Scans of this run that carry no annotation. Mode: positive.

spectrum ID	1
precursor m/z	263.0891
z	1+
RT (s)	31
| Ion m/z | rel_int % |
| :--- | :--- |
| 96.9222 | 28 |
| 112.8960 | 100 |
| 114.0930 | 8 |
| 114.8945 | 11 |
| 132.0784 | 9 |
| 132.1019 | 71 |
| 164.9308 | 23 |
| 196.8796 | 19 |
| 207.0176 | 10 |
| 263.0895 | 39 |

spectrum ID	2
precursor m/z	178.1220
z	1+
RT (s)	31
| Ion m/z | rel_int % |
| :--- | :--- |
| 91.0557 | 13 |
| 119.0493 | 43 |
| 135.0552 | 15 |
| 136.9311 | 6 |
| 154.9417 | 22 |
| 157.0199 | 6 |
| 161.0707 | 9 |
| 163.0864 | 17 |
| 172.9522 | 100 |
| 178.1251 | 89 |

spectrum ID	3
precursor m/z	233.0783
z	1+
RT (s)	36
| Ion m/z | rel_int % |
| :--- | :--- |
| 85.0289 | 35 |
| 96.9223 | 4 |
| 128.0721 | 3 |
| 171.0654 | 4 |
| 173.0811 | 7 |
| 193.9306 | 4 |
| 210.9487 | 3 |
| 211.9405 | 4 |
| 215.0917 | 2 |
| 233.0822 | 100 |

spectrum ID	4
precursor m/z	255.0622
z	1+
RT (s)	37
| Ion m/z | rel_int % |
| :--- | :--- |
| 89.0602 | 19 |
| 107.0717 | 12 |
| 112.8960 | 43 |
| 114.8932 | 15 |
| 149.0708 | 100 |
| 150.0763 | 8 |
| 180.9065 | 7 |
| 192.0768 | 14 |
| 193.0999 | 39 |
| 196.8789 | 46 |

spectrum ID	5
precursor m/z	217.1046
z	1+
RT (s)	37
| Ion m/z | rel_int % |
| :--- | :--- |
| 83.0506 | 15 |
| 89.0613 | 9 |
| 101.0614 | 15 |
| 111.0459 | 66 |
| 129.0566 | 18 |
| 155.0728 | 100 |
| 156.0764 | 13 |
| 173.0838 | 81 |
| 174.0873 | 10 |
| 200.0470 | 14 |

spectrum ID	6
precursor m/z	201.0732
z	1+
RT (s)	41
| Ion m/z | rel_int % |
| :--- | :--- |
| 102.0928 | 1 |
| 111.0457 | 1 |
| 112.1135 | 1 |
| 114.0565 | 1 |
| 114.0917 | 2 |
| 116.1435 | 3 |
| 129.1403 | 1 |
| 185.0736 | 1 |
| 196.9360 | 1 |
| 201.0732 | 100 |

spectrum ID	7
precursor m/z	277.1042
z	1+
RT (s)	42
| Ion m/z | rel_int % |
| :--- | :--- |
| 96.9233 | 4 |
| 100.1124 | 100 |
| 101.1157 | 9 |
| 132.0584 | 4 |
| 146.0618 | 4 |
| 149.0233 | 8 |
| 155.0722 | 3 |
| 184.0525 | 8 |
| 186.0493 | 7 |
| 245.1030 | 3 |

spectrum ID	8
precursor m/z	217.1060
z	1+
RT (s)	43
| Ion m/z | rel_int % |
| :--- | :--- |
| 83.0497 | 10 |
| 89.0602 | 6 |
| 101.0601 | 8 |
| 111.0443 | 36 |
| 129.0547 | 15 |
| 155.0702 | 65 |
| 156.0736 | 7 |
| 173.0808 | 52 |
| 174.0844 | 6 |
| 217.1055 | 100 |

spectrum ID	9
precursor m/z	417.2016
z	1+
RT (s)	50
| Ion m/z | rel_int % |
| :--- | :--- |
| 111.0447 | 5 |
| 149.0723 | 6 |
| 155.0699 | 22 |
| 173.0805 | 18 |
| 192.0765 | 100 |
| 193.0826 | 7 |
| 209.1030 | 56 |
| 217.1064 | 11 |
| 289.0458 | 11 |
| 345.1590 | 4 |

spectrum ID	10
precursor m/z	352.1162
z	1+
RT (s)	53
| Ion m/z | rel_int % |
| :--- | :--- |
| 91.9259 | 6 |
| 94.8778 | 5 |
| 155.0722 | 10 |
| 203.0250 | 7 |
| 217.1102 | 9 |
| 352.1164 | 100 |

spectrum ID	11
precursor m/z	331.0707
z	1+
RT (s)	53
| Ion m/z | rel_int % |
| :--- | :--- |
| 123.0932 | 15 |
| 136.0628 | 7 |
| 140.0691 | 4 |
| 149.0724 | 5 |
| 185.0145 | 28 |
| 203.0225 | 100 |
| 204.0278 | 6 |
| 221.0331 | 57 |
| 314.1658 | 4 |
| 331.0701 | 21 |

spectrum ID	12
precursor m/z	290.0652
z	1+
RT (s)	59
| Ion m/z | rel_int % |
| :--- | :--- |
| 114.0928 | 65 |
| 158.1177 | 100 |
| 227.9568 | 15 |
| 259.0844 | 12 |
| 259.0893 | 12 |
| 259.1184 | 92 |
| 267.8864 | 24 |
| 268.8907 | 41 |
| 285.8994 | 17 |
| 290.0664 | 33 |

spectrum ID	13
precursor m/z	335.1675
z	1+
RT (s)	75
| Ion m/z | rel_int % |
| :--- | :--- |
| 114.1290 | 6 |
| 179.1928 | 1 |
| 203.0252 | 2 |
| 214.0602 | 1 |
| 335.1674 | 100 |

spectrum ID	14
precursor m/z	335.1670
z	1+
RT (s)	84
| Ion m/z | rel_int % |
| :--- | :--- |
| 97.8937 | 1 |
| 103.0760 | 1 |
| 105.0782 | 1 |
| 114.1279 | 15 |
| 173.8131 | 1 |
| 219.1147 | 1 |
| 252.7262 | 1 |
| 335.1674 | 100 |

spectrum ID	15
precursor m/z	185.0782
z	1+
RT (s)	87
| Ion m/z | rel_int % |
| :--- | :--- |
| 90.9491 | 54 |
| 105.9350 | 45 |
| 117.9799 | 30 |
| 123.9454 | 53 |
| 128.9507 | 54 |
| 135.9470 | 30 |
| 146.9632 | 48 |
| 163.9400 | 100 |
| 181.9506 | 81 |
| 185.0786 | 49 |

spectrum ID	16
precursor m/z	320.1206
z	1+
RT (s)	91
| Ion m/z | rel_int % |
| :--- | :--- |
| 84.9612 | 47 |
| 214.0616 | 50 |
| 215.0925 | 19 |
| 232.0714 | 27 |
| 261.1332 | 20 |
| 277.0979 | 18 |
| 289.1293 | 66 |
| 299.0963 | 100 |
| 303.1467 | 19 |
| 317.1068 | 50 |

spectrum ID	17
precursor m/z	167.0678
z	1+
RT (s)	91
| Ion m/z | rel_int % |
| :--- | :--- |
| 84.9602 | 37 |
| 102.9705 | 11 |
| 116.9664 | 38 |
| 126.0915 | 100 |
| 127.0754 | 14 |
| 139.9821 | 28 |
| 144.9612 | 9 |
| 145.0591 | 6 |
| 149.0709 | 6 |
| 167.0680 | 70 |

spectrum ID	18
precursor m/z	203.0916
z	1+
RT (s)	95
| Ion m/z | rel_int % |
| :--- | :--- |
| 83.0497 | 33 |
| 101.0601 | 78 |
| 111.0443 | 100 |
| 112.0476 | 8 |
| 112.1124 | 10 |
| 123.0806 | 7 |
| 129.0547 | 86 |
| 129.1387 | 13 |
| 147.0651 | 27 |
| 203.0941 | 62 |

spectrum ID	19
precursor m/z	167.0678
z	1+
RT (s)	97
| Ion m/z | rel_int % |
| :--- | :--- |
| 84.9602 | 16 |
| 102.9706 | 4 |
| 116.9663 | 14 |
| 123.0917 | 4 |
| 126.0914 | 100 |
| 127.0754 | 8 |
| 127.0949 | 3 |
| 139.9819 | 11 |
| 149.0704 | 3 |
| 167.0679 | 47 |

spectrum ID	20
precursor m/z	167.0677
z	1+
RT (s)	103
| Ion m/z | rel_int % |
| :--- | :--- |
| 84.9602 | 44 |
| 102.9706 | 11 |
| 116.9664 | 36 |
| 122.0602 | 10 |
| 123.0931 | 12 |
| 126.0914 | 100 |
| 139.9820 | 29 |
| 146.0592 | 14 |
| 149.0727 | 14 |
| 167.0681 | 60 |

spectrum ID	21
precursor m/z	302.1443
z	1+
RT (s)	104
| Ion m/z | rel_int % |
| :--- | :--- |
| 154.9802 | 3 |
| 172.9909 | 2 |
| 228.0477 | 5 |
| 228.0687 | 100 |
| 229.0721 | 15 |
| 246.0793 | 23 |
| 247.0858 | 2 |
| 302.1476 | 53 |

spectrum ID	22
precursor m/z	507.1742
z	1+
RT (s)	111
| Ion m/z | rel_int % |
| :--- | :--- |
| 145.0169 | 2 |
| 163.0276 | 21 |
| 181.0381 | 5 |
| 273.0641 | 100 |
| 274.0672 | 12 |
| 291.0746 | 36 |
| 292.0779 | 5 |
| 507.1747 | 3 |

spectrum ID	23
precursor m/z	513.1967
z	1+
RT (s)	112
| Ion m/z | rel_int % |
| :--- | :--- |
| 151.0340 | 21 |
| 173.0184 | 6 |
| 173.0806 | 4 |
| 253.0547 | 3 |
| 257.0498 | 16 |
| 257.0988 | 13 |
| 258.0518 | 3 |
| 259.0749 | 5 |
| 279.0811 | 100 |
| 280.0845 | 13 |

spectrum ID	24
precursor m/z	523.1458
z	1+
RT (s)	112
| Ion m/z | rel_int % |
| :--- | :--- |
| 160.9891 | 3 |
| 179.0000 | 27 |
| 271.0259 | 15 |
| 273.0637 | 4 |
| 288.0286 | 23 |
| 289.0363 | 100 |
| 290.0393 | 16 |
| 291.0379 | 7 |
| 306.0392 | 5 |
| 307.0446 | 3 |

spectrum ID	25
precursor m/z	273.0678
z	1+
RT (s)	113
| Ion m/z | rel_int % |
| :--- | :--- |
| 100.9914 | 9 |
| 119.0017 | 23 |
| 135.1168 | 13 |
| 137.0120 | 10 |
| 145.0170 | 10 |
| 163.0276 | 100 |
| 164.0310 | 5 |
| 181.0382 | 29 |
| 255.0537 | 5 |
| 273.0643 | 82 |

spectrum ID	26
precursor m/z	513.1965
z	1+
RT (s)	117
| Ion m/z | rel_int % |
| :--- | :--- |
| 151.0341 | 20 |
| 173.0184 | 6 |
| 173.0807 | 3 |
| 253.0545 | 3 |
| 257.0498 | 14 |
| 257.0989 | 13 |
| 259.0752 | 5 |
| 279.0812 | 100 |
| 280.0845 | 13 |
| 385.0972 | 3 |

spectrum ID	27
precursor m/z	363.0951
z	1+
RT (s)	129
| Ion m/z | rel_int % |
| :--- | :--- |
| 119.0028 | 5 |
| 145.0170 | 5 |
| 163.0276 | 53 |
| 181.0381 | 15 |
| 255.0538 | 7 |
| 273.0370 | 5 |
| 273.0641 | 100 |
| 274.0671 | 15 |
| 291.0747 | 37 |
| 317.0903 | 18 |

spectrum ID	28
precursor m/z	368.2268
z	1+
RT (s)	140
| Ion m/z | rel_int % |
| :--- | :--- |
| 111.0444 | 11 |
| 151.0866 | 32 |
| 152.0901 | 7 |
| 155.0723 | 18 |
| 173.0809 | 25 |
| 217.1069 | 100 |
| 218.1138 | 12 |
| 239.0890 | 22 |
| 261.1329 | 9 |
| 348.1318 | 9 |

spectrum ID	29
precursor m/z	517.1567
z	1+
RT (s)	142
| Ion m/z | rel_int % |
| :--- | :--- |
| 163.0277 | 2 |
| 229.0382 | 3 |
| 273.0647 | 3 |
| 301.0591 | 100 |
| 302.0625 | 14 |
| 319.0697 | 34 |
| 320.0727 | 5 |

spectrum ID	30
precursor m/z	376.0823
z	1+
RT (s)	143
| Ion m/z | rel_int % |
| :--- | :--- |
| 179.0000 | 86 |
| 244.0389 | 20 |
| 266.0444 | 100 |
| 267.0508 | 34 |
| 271.0259 | 58 |
| 288.0286 | 54 |
| 289.0361 | 69 |
| 306.0393 | 25 |
| 333.0622 | 18 |
| 376.0811 | 90 |

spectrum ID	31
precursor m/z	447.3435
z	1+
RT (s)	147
| Ion m/z | rel_int % |
| :--- | :--- |
| 172.1355 | 8 |
| 182.1902 | 53 |
| 183.1965 | 6 |
| 229.0420 | 5 |
| 254.2158 | 10 |
| 273.0687 | 6 |
| 301.0268 | 5 |
| 301.0592 | 100 |
| 302.0667 | 4 |
| 319.0700 | 34 |

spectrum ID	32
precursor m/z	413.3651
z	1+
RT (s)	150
| Ion m/z | rel_int % |
| :--- | :--- |
| 114.1279 | 5 |
| 182.1902 | 11 |
| 196.2058 | 100 |
| 197.2093 | 15 |

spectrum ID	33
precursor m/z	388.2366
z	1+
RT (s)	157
| Ion m/z | rel_int % |
| :--- | :--- |
| 103.0757 | 100 |
| 104.0790 | 6 |
| 109.0318 | 10 |
| 135.0471 | 25 |
| 140.0681 | 13 |
| 147.0471 | 17 |
| 147.1014 | 47 |
| 155.0701 | 33 |
| 173.0807 | 10 |
| 179.0732 | 7 |

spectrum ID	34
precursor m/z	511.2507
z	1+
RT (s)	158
| Ion m/z | rel_int % |
| :--- | :--- |
| 511.2513 | 100 |

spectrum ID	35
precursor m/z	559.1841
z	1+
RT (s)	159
| Ion m/z | rel_int % |
| :--- | :--- |
| 155.0701 | 9 |
| 187.0079 | 20 |
| 187.0963 | 22 |
| 213.0234 | 15 |
| 253.0548 | 24 |
| 256.0535 | 5 |
| 257.0496 | 100 |
| 258.0516 | 17 |
| 311.0600 | 15 |
| 399.1125 | 15 |

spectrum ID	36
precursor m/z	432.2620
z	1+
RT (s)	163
| Ion m/z | rel_int % |
| :--- | :--- |
| 103.0757 | 100 |
| 111.0443 | 13 |
| 135.0471 | 12 |
| 147.0471 | 20 |
| 147.1014 | 26 |
| 155.0701 | 93 |
| 173.0807 | 19 |
| 179.0731 | 10 |
| 191.0733 | 11 |
| 217.1068 | 14 |

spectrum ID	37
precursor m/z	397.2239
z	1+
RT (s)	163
| Ion m/z | rel_int % |
| :--- | :--- |
| 89.0602 | 3 |
| 95.0163 | 20 |
| 103.0757 | 100 |
| 104.0790 | 6 |
| 109.0318 | 10 |
| 121.0317 | 5 |
| 135.0472 | 9 |
| 147.0471 | 19 |
| 147.1014 | 11 |
| 191.0732 | 6 |

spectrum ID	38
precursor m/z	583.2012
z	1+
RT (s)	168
| Ion m/z | rel_int % |
| :--- | :--- |
| 193.0970 | 3 |
| 303.0947 | 100 |
| 304.0981 | 18 |

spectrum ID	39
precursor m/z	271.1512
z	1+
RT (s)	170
| Ion m/z | rel_int % |
| :--- | :--- |
| 229.0834 | 7 |
| 229.1044 | 100 |
| 230.1078 | 11 |

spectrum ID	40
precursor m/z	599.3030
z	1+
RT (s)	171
| Ion m/z | rel_int % |
| :--- | :--- |
| 599.3034 | 100 |

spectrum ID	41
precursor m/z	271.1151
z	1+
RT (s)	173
| Ion m/z | rel_int % |
| :--- | :--- |
| 123.0917 | 11 |
| 229.1045 | 100 |
| 230.1079 | 11 |

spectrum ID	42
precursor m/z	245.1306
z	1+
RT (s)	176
| Ion m/z | rel_int % |
| :--- | :--- |
| 114.0915 | 2 |
| 153.0278 | 3 |
| 170.0543 | 100 |
| 171.0577 | 26 |
| 188.0647 | 20 |
| 189.0681 | 5 |
| 245.1306 | 6 |

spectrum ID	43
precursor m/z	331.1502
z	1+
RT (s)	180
| Ion m/z | rel_int % |
| :--- | :--- |
| 163.0276 | 11 |
| 188.0794 | 38 |
| 214.0608 | 6 |
| 232.0690 | 100 |
| 233.0755 | 7 |
| 255.0548 | 10 |
| 259.0797 | 5 |
| 273.0643 | 21 |
| 287.0851 | 6 |
| 305.0978 | 6 |

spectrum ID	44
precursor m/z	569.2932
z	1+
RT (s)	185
| Ion m/z | rel_int % |
| :--- | :--- |
| 155.0721 | 1 |
| 569.2927 | 100 |

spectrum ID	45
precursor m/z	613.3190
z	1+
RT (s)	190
| Ion m/z | rel_int % |
| :--- | :--- |
| 285.1315 | 1 |
| 613.3190 | 100 |

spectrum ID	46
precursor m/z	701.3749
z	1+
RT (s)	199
| Ion m/z | rel_int % |
| :--- | :--- |
| 701.1929 | 3 |
| 701.3713 | 100 |

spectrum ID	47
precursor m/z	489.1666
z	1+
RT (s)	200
| Ion m/z | rel_int % |
| :--- | :--- |
| 145.0169 | 8 |
| 163.0276 | 29 |
| 251.0799 | 100 |
| 252.0831 | 10 |
| 255.0534 | 9 |
| 273.0641 | 39 |
| 291.0746 | 8 |
| 361.1165 | 33 |
| 362.1201 | 6 |
| 489.1658 | 81 |

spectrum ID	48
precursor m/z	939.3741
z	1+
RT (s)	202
| Ion m/z | rel_int % |
| :--- | :--- |
| 163.0277 | 8 |
| 251.0799 | 56 |
| 252.0833 | 5 |
| 255.0536 | 3 |
| 273.0641 | 20 |
| 291.0746 | 6 |
| 361.1165 | 24 |
| 362.1199 | 4 |
| 489.1639 | 100 |
| 490.1672 | 23 |

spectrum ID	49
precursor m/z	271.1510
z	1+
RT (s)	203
| Ion m/z | rel_int % |
| :--- | :--- |
| 89.0601 | 1 |
| 97.0266 | 1 |
| 99.0445 | 1 |
| 103.0757 | 1 |
| 126.0653 | 1 |
| 133.0861 | 1 |
| 141.0519 | 1 |
| 169.0856 | 1 |
| 185.0781 | 1 |
| 271.1512 | 100 |

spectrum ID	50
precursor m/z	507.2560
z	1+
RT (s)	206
| Ion m/z | rel_int % |
| :--- | :--- |
| 507.2562 | 100 |

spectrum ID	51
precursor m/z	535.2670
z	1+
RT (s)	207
| Ion m/z | rel_int % |
| :--- | :--- |
| 89.0603 | 6 |
| 149.0729 | 13 |
| 155.0702 | 5 |
| 181.0621 | 9 |
| 289.1117 | 36 |
| 375.1983 | 5 |
| 489.1660 | 5 |
| 493.2615 | 100 |
| 494.2653 | 31 |

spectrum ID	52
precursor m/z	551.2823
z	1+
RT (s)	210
| Ion m/z | rel_int % |
| :--- | :--- |
| 282.1216 | 1 |
| 551.2823 | 100 |

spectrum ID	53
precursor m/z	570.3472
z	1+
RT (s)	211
| Ion m/z | rel_int % |
| :--- | :--- |
| 89.0602 | 36 |
| 111.0443 | 21 |
| 133.0859 | 15 |
| 155.0702 | 100 |
| 156.0736 | 19 |
| 173.0808 | 52 |
| 174.0841 | 11 |
| 217.1068 | 24 |
| 261.1330 | 23 |
| 570.3480 | 17 |

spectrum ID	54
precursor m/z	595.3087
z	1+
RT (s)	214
| Ion m/z | rel_int % |
| :--- | :--- |
| 594.3104 | 1 |
| 595.3088 | 100 |

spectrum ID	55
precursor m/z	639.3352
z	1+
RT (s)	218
| Ion m/z | rel_int % |
| :--- | :--- |
| 638.3320 | 1 |
| 639.2339 | 4 |
| 639.3348 | 100 |

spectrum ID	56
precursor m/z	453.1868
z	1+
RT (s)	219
| Ion m/z | rel_int % |
| :--- | :--- |
| 111.0443 | 18 |
| 155.0701 | 79 |
| 156.0736 | 9 |
| 173.0808 | 45 |
| 175.0501 | 10 |
| 217.1069 | 39 |
| 219.0762 | 100 |
| 220.0794 | 14 |
| 237.0867 | 13 |
| 261.1329 | 26 |

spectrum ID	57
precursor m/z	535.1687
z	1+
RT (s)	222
| Ion m/z | rel_int % |
| :--- | :--- |
| 89.0601 | 7 |
| 90.0644 | 1 |
| 103.0757 | 8 |
| 104.0803 | 2 |
| 131.1086 | 1 |
| 133.0859 | 3 |
| 147.1035 | 3 |
| 289.1110 | 2 |
| 493.2628 | 1 |
| 535.1688 | 100 |

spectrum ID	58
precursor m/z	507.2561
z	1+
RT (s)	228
| Ion m/z | rel_int % |
| :--- | :--- |
| 507.2563 | 100 |

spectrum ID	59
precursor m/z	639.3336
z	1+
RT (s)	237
| Ion m/z | rel_int % |
| :--- | :--- |
| 639.3344 | 100 |

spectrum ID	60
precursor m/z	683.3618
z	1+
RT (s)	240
| Ion m/z | rel_int % |
| :--- | :--- |
| 683.3605 | 100 |

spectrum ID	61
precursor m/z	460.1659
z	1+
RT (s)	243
| Ion m/z | rel_int % |
| :--- | :--- |
| 111.0442 | 7 |
| 145.0219 | 9 |
| 155.0701 | 26 |
| 178.9998 | 9 |
| 180.0428 | 19 |
| 189.0481 | 12 |
| 244.0664 | 100 |
| 245.0672 | 19 |
| 249.0414 | 9 |
| 289.0363 | 13 |

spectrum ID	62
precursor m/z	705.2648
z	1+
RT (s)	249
| Ion m/z | rel_int % |
| :--- | :--- |
| 103.0757 | 14 |
| 163.0276 | 25 |
| 187.0963 | 7 |
| 251.0798 | 88 |
| 252.0831 | 8 |
| 255.0535 | 8 |
| 273.0641 | 56 |
| 291.0746 | 15 |
| 361.1165 | 35 |
| 705.2658 | 100 |

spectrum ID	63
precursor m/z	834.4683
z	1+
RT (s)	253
| Ion m/z | rel_int % |
| :--- | :--- |
| 89.0601 | 11 |
| 111.0443 | 15 |
| 129.0546 | 6 |
| 133.0858 | 6 |
| 155.0701 | 68 |
| 173.0807 | 17 |
| 187.0963 | 100 |
| 188.0996 | 10 |
| 217.1068 | 11 |
| 261.1329 | 23 |

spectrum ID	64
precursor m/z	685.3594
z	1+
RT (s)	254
| Ion m/z | rel_int % |
| :--- | :--- |
| 89.0602 | 13 |
| 111.0443 | 22 |
| 129.0547 | 9 |
| 155.0701 | 100 |
| 156.0735 | 11 |
| 173.0808 | 33 |
| 187.0963 | 38 |
| 217.1068 | 29 |
| 261.1329 | 14 |
| 403.1956 | 16 |

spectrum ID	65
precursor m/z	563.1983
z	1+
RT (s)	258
| Ion m/z | rel_int % |
| :--- | :--- |
| 155.0701 | 33 |
| 163.0276 | 33 |
| 251.0798 | 100 |
| 255.0535 | 30 |
| 273.0640 | 82 |
| 301.0952 | 21 |
| 319.1060 | 26 |
| 361.1165 | 82 |
| 411.1321 | 33 |
| 471.1534 | 29 |

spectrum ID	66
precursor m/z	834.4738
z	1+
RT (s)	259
| Ion m/z | rel_int % |
| :--- | :--- |
| 89.0602 | 32 |
| 111.0443 | 21 |
| 129.0547 | 9 |
| 133.0859 | 21 |
| 155.0701 | 100 |
| 173.0807 | 24 |
| 187.0963 | 55 |
| 217.1068 | 18 |
| 261.1330 | 18 |
| 403.1957 | 45 |

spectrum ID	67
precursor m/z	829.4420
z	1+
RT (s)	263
| Ion m/z | rel_int % |
| :--- | :--- |
| 89.0602 | 31 |
| 111.0443 | 17 |
| 133.0859 | 14 |
| 137.0596 | 9 |
| 155.0701 | 100 |
| 156.0735 | 9 |
| 173.0807 | 37 |
| 217.1068 | 26 |
| 261.1329 | 13 |
| 389.1800 | 9 |

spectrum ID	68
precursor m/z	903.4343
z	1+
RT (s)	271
| Ion m/z | rel_int % |
| :--- | :--- |
| 111.0443 | 19 |
| 149.0709 | 18 |
| 155.0701 | 100 |
| 173.0807 | 28 |
| 193.0970 | 22 |
| 217.1068 | 38 |
| 259.1075 | 31 |
| 261.1333 | 11 |
| 365.1702 | 17 |
| 433.2065 | 18 |

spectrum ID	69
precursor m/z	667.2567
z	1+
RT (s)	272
| Ion m/z | rel_int % |
| :--- | :--- |
| 111.0442 | 9 |
| 129.0547 | 6 |
| 155.0701 | 28 |
| 173.0807 | 24 |
| 201.1120 | 4 |
| 217.1067 | 20 |
| 345.1533 | 4 |
| 417.2111 | 8 |
| 633.3109 | 5 |
| 667.2578 | 100 |

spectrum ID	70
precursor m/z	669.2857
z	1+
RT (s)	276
| Ion m/z | rel_int % |
| :--- | :--- |
| 111.0443 | 18 |
| 155.0701 | 100 |
| 156.0736 | 9 |
| 173.0808 | 38 |
| 217.1068 | 42 |
| 219.0762 | 61 |
| 261.1330 | 13 |
| 281.1127 | 8 |
| 389.1801 | 17 |
| 433.2062 | 9 |

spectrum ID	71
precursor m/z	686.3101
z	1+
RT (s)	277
| Ion m/z | rel_int % |
| :--- | :--- |
| 111.0443 | 20 |
| 155.0701 | 100 |
| 173.0808 | 41 |
| 217.1068 | 47 |
| 219.0761 | 69 |
| 261.1330 | 20 |
| 281.1129 | 10 |
| 389.1800 | 23 |
| 433.2062 | 15 |
| 669.2861 | 22 |

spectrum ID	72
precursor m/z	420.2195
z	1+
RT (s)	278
| Ion m/z | rel_int % |
| :--- | :--- |
| 111.0443 | 52 |
| 155.0701 | 100 |
| 156.0736 | 57 |
| 157.0751 | 37 |
| 173.0807 | 66 |
| 174.0841 | 43 |
| 175.0856 | 41 |
| 217.1068 | 33 |
| 218.1102 | 28 |
| 219.1120 | 32 |

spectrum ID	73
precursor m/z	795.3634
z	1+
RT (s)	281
| Ion m/z | rel_int % |
| :--- | :--- |
| 83.0496 | 6 |
| 111.0443 | 20 |
| 129.0546 | 6 |
| 155.0701 | 100 |
| 156.0735 | 8 |
| 173.0807 | 59 |
| 217.1068 | 44 |
| 259.1073 | 5 |
| 389.1801 | 15 |
| 433.2064 | 22 |

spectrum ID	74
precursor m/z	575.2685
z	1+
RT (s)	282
| Ion m/z | rel_int % |
| :--- | :--- |
| 83.0497 | 10 |
| 111.0443 | 34 |
| 115.0755 | 15 |
| 129.0546 | 16 |
| 143.0702 | 10 |
| 155.0701 | 100 |
| 156.0735 | 9 |
| 161.0807 | 10 |
| 187.0963 | 75 |
| 217.1068 | 12 |

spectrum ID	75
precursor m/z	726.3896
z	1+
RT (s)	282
| Ion m/z | rel_int % |
| :--- | :--- |
| 111.0443 | 33 |
| 143.0702 | 14 |
| 155.0702 | 100 |
| 161.0807 | 11 |
| 173.0808 | 23 |
| 187.0964 | 50 |
| 217.1069 | 32 |
| 261.1329 | 13 |
| 403.1954 | 12 |
| 433.2066 | 33 |

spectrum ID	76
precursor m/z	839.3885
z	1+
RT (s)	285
| Ion m/z | rel_int % |
| :--- | :--- |
| 83.0497 | 7 |
| 111.0443 | 17 |
| 155.0702 | 100 |
| 156.0736 | 9 |
| 173.0808 | 57 |
| 217.1069 | 40 |
| 261.1330 | 12 |
| 389.1802 | 20 |
| 433.2064 | 16 |
| 605.2798 | 7 |

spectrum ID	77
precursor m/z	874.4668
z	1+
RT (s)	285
| Ion m/z | rel_int % |
| :--- | :--- |
| 111.0443 | 21 |
| 129.0547 | 8 |
| 155.0702 | 100 |
| 156.0735 | 10 |
| 173.0808 | 27 |
| 187.0964 | 84 |
| 188.0998 | 8 |
| 217.1069 | 20 |
| 261.1330 | 18 |
| 403.1960 | 16 |

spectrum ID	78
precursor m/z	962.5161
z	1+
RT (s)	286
| Ion m/z | rel_int % |
| :--- | :--- |
| 89.0602 | 10 |
| 111.0443 | 21 |
| 129.0547 | 8 |
| 155.0701 | 100 |
| 156.0735 | 8 |
| 173.0807 | 24 |
| 187.0963 | 73 |
| 217.1068 | 18 |
| 261.1329 | 18 |
| 403.1958 | 19 |

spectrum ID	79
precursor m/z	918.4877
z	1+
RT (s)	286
| Ion m/z | rel_int % |
| :--- | :--- |
| 89.0602 | 9 |
| 111.0443 | 21 |
| 129.0546 | 8 |
| 155.0701 | 100 |
| 156.0735 | 9 |
| 173.0807 | 25 |
| 187.0963 | 64 |
| 217.1068 | 18 |
| 261.1330 | 19 |
| 403.1958 | 17 |

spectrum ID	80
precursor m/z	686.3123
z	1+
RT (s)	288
| Ion m/z | rel_int % |
| :--- | :--- |
| 111.0442 | 18 |
| 155.0701 | 100 |
| 173.0807 | 40 |
| 217.1068 | 46 |
| 219.0761 | 71 |
| 261.1328 | 22 |
| 281.1127 | 11 |
| 389.1800 | 24 |
| 433.2061 | 12 |
| 669.2853 | 17 |

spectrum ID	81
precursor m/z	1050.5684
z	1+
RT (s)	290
| Ion m/z | rel_int % |
| :--- | :--- |
| 89.0601 | 22 |
| 111.0443 | 24 |
| 133.0859 | 11 |
| 155.0701 | 100 |
| 156.0736 | 9 |
| 173.0807 | 26 |
| 187.0963 | 44 |
| 217.1068 | 20 |
| 261.1329 | 18 |
| 403.1956 | 17 |

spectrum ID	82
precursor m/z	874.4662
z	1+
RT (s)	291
| Ion m/z | rel_int % |
| :--- | :--- |
| 89.0611 | 12 |
| 111.0443 | 23 |
| 129.0547 | 10 |
| 155.0701 | 100 |
| 156.0736 | 9 |
| 173.0807 | 34 |
| 187.0963 | 48 |
| 217.1067 | 25 |
| 261.1330 | 17 |
| 403.1954 | 13 |

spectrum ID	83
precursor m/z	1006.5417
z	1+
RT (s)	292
| Ion m/z | rel_int % |
| :--- | :--- |
| 89.0602 | 21 |
| 111.0443 | 23 |
| 133.0860 | 13 |
| 155.0701 | 100 |
| 173.0807 | 29 |
| 187.0963 | 44 |
| 217.1068 | 23 |
| 261.1330 | 18 |
| 403.1958 | 12 |
| 619.2949 | 12 |

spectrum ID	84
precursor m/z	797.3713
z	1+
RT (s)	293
| Ion m/z | rel_int % |
| :--- | :--- |
| 111.0443 | 22 |
| 149.0709 | 10 |
| 155.0701 | 100 |
| 173.0807 | 24 |
| 193.0970 | 17 |
| 213.1020 | 10 |
| 217.1069 | 22 |
| 231.1125 | 20 |
| 259.1074 | 60 |
| 303.1334 | 16 |

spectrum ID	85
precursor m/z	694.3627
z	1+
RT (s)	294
| Ion m/z | rel_int % |
| :--- | :--- |
| 83.0496 | 5 |
| 111.0442 | 14 |
| 155.0701 | 100 |
| 156.0736 | 9 |
| 173.0807 | 25 |
| 217.1068 | 32 |
| 605.2795 | 5 |
| 649.3058 | 48 |
| 650.3099 | 8 |
| 694.3612 | 10 |

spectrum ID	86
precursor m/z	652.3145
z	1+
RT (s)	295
| Ion m/z | rel_int % |
| :--- | :--- |
| 111.0442 | 22 |
| 155.0701 | 100 |
| 156.0735 | 48 |
| 157.0750 | 21 |
| 173.0806 | 22 |
| 174.0840 | 10 |
| 217.1067 | 23 |
| 218.1101 | 15 |
| 219.1120 | 10 |
| 652.3140 | 10 |

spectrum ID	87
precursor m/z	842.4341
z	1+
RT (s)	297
| Ion m/z | rel_int % |
| :--- | :--- |
| 83.0496 | 6 |
| 89.0601 | 10 |
| 111.0442 | 16 |
| 155.0701 | 100 |
| 156.0735 | 9 |
| 173.0807 | 36 |
| 217.1067 | 29 |
| 261.1328 | 9 |
| 433.2062 | 6 |
| 825.4100 | 6 |

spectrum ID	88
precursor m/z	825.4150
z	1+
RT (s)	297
| Ion m/z | rel_int % |
| :--- | :--- |
| 83.0496 | 8 |
| 89.0601 | 10 |
| 111.0442 | 19 |
| 127.0754 | 6 |
| 129.0546 | 5 |
| 155.0701 | 100 |
| 156.0734 | 9 |
| 173.0807 | 32 |
| 217.1067 | 25 |
| 261.1328 | 7 |

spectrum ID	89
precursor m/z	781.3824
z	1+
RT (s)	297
| Ion m/z | rel_int % |
| :--- | :--- |
| 83.0496 | 7 |
| 89.0601 | 8 |
| 111.0442 | 16 |
| 129.0546 | 5 |
| 155.0700 | 100 |
| 156.0734 | 9 |
| 173.0806 | 33 |
| 217.1067 | 26 |
| 261.1327 | 7 |
| 433.2063 | 5 |

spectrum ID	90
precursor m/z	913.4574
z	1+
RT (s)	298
| Ion m/z | rel_int % |
| :--- | :--- |
| 83.0496 | 8 |
| 89.0601 | 14 |
| 111.0442 | 17 |
| 133.0858 | 7 |
| 137.0595 | 7 |
| 155.0700 | 100 |
| 156.0734 | 9 |
| 173.0806 | 33 |
| 217.1067 | 25 |
| 261.1328 | 8 |

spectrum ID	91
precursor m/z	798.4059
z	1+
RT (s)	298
| Ion m/z | rel_int % |
| :--- | :--- |
| 83.0496 | 7 |
| 89.0601 | 7 |
| 111.0442 | 17 |
| 155.0700 | 100 |
| 156.0734 | 10 |
| 173.0806 | 35 |
| 217.1067 | 27 |
| 259.1072 | 7 |
| 261.1331 | 6 |
| 781.3834 | 9 |

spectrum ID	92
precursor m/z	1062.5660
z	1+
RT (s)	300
| Ion m/z | rel_int % |
| :--- | :--- |
| 83.0496 | 7 |
| 89.0601 | 20 |
| 111.0442 | 17 |
| 133.0858 | 9 |
| 137.0596 | 8 |
| 155.0701 | 100 |
| 156.0734 | 8 |
| 173.0807 | 36 |
| 217.1067 | 25 |
| 261.1328 | 10 |

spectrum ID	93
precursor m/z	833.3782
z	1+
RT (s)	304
| Ion m/z | rel_int % |
| :--- | :--- |
| 83.0497 | 10 |
| 111.0443 | 44 |
| 129.0547 | 18 |
| 155.0701 | 100 |
| 156.0735 | 8 |
| 173.0807 | 41 |
| 217.1068 | 34 |
| 229.1068 | 12 |
| 433.2064 | 11 |
| 833.3769 | 35 |

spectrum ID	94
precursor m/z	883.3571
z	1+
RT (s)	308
| Ion m/z | rel_int % |
| :--- | :--- |
| 111.0443 | 9 |
| 129.0548 | 3 |
| 155.0702 | 55 |
| 173.0808 | 20 |
| 217.1068 | 20 |
| 219.0763 | 10 |
| 261.1332 | 4 |
| 389.1804 | 5 |
| 433.2062 | 9 |
| 883.3571 | 100 |

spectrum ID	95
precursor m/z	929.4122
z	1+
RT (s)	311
| Ion m/z | rel_int % |
| :--- | :--- |
| 83.0496 | 7 |
| 111.0442 | 19 |
| 155.0700 | 100 |
| 156.0734 | 8 |
| 173.0807 | 28 |
| 217.1067 | 36 |
| 219.0760 | 43 |
| 261.1328 | 7 |
| 281.1126 | 6 |
| 433.2061 | 15 |

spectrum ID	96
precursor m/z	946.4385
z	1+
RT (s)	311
| Ion m/z | rel_int % |
| :--- | :--- |
| 111.0442 | 17 |
| 155.0701 | 100 |
| 156.0735 | 9 |
| 173.0807 | 30 |
| 217.1068 | 39 |
| 219.0761 | 45 |
| 261.1329 | 9 |
| 281.1128 | 6 |
| 433.2063 | 17 |
| 649.3056 | 7 |

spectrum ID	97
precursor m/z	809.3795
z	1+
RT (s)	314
| Ion m/z | rel_int % |
| :--- | :--- |
| 111.0443 | 26 |
| 129.0546 | 10 |
| 155.0701 | 100 |
| 156.0735 | 9 |
| 173.0807 | 32 |
| 187.0963 | 49 |
| 217.1068 | 27 |
| 389.1800 | 8 |
| 403.1956 | 9 |
| 433.2062 | 10 |

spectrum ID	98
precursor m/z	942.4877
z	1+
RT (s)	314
| Ion m/z | rel_int % |
| :--- | :--- |
| 111.0443 | 23 |
| 129.0546 | 9 |
| 155.0702 | 100 |
| 156.0735 | 10 |
| 173.0807 | 21 |
| 187.0963 | 39 |
| 217.1068 | 27 |
| 261.1330 | 12 |
| 403.1959 | 10 |
| 433.2065 | 18 |

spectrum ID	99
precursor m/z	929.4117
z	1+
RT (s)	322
| Ion m/z | rel_int % |
| :--- | :--- |
| 83.0497 | 7 |
| 111.0443 | 21 |
| 155.0701 | 100 |
| 156.0735 | 8 |
| 173.0808 | 29 |
| 217.1069 | 38 |
| 219.0762 | 48 |
| 261.1329 | 8 |
| 281.1128 | 7 |
| 433.2065 | 16 |

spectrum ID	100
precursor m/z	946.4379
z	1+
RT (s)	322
| Ion m/z | rel_int % |
| :--- | :--- |
| 111.0443 | 19 |
| 155.0701 | 100 |
| 156.0735 | 8 |
| 173.0808 | 29 |
| 217.1069 | 44 |
| 219.0762 | 49 |
| 261.1330 | 10 |
| 281.1128 | 9 |
| 433.2065 | 23 |
| 649.3061 | 9 |

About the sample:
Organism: Homo sapiens
Acquired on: Q Exactive
Study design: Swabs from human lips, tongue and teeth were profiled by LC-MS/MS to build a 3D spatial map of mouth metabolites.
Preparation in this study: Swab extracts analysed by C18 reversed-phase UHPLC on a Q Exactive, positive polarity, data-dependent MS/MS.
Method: C18 RP-UHPLC, Q Exactive, positive mode
Material: mouth swab
Title: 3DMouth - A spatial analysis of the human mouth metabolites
